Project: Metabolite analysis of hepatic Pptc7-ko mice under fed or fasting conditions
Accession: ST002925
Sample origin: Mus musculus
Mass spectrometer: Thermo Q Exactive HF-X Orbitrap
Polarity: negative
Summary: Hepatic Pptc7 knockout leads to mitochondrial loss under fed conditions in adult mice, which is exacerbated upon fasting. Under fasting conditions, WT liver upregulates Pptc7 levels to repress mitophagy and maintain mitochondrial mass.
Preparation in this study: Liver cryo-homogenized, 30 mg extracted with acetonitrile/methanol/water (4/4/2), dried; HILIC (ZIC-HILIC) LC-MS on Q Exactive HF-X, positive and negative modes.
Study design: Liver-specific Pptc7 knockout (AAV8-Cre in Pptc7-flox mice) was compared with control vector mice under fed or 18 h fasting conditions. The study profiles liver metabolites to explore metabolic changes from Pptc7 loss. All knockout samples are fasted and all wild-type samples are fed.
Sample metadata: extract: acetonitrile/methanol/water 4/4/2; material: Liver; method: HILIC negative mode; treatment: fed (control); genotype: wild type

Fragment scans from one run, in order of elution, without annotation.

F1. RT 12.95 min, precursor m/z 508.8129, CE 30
412.8250 (4), 490.8025 (39), 508.8134 (100)

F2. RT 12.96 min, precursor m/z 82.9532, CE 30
66.9582 (4), 82.9532 (100)

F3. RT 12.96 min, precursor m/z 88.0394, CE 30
71.0127 (1), 88.0395 (100)

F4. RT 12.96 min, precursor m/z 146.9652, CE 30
61.9873 (100)

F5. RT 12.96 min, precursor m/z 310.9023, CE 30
274.8813 (100), 292.8918 (58)

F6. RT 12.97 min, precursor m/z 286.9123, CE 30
232.9247 (100)

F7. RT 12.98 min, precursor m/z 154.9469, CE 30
59.0128 (100), 136.9361 (4), 154.9467 (42)

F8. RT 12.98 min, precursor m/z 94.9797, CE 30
76.9691 (100), 94.9797 (28)

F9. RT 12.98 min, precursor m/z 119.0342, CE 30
52.3339 (56), 54.0543 (57), 61.9874 (100), 62.7088 (64), 64.7783 (57), 94.0288 (100), 108.4344 (57), 115.3381 (59)

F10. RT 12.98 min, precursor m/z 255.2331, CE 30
154.9468 (10), 172.9575 (11), 176.9291 (1), 194.9394 (2), 255.2332 (100)

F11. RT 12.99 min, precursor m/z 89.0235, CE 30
66.0209 (1), 69.9617 (1), 71.0129 (3), 87.0079 (2), 89.0235 (100)

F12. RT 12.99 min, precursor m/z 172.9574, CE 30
154.9467 (100), 172.9574 (13)
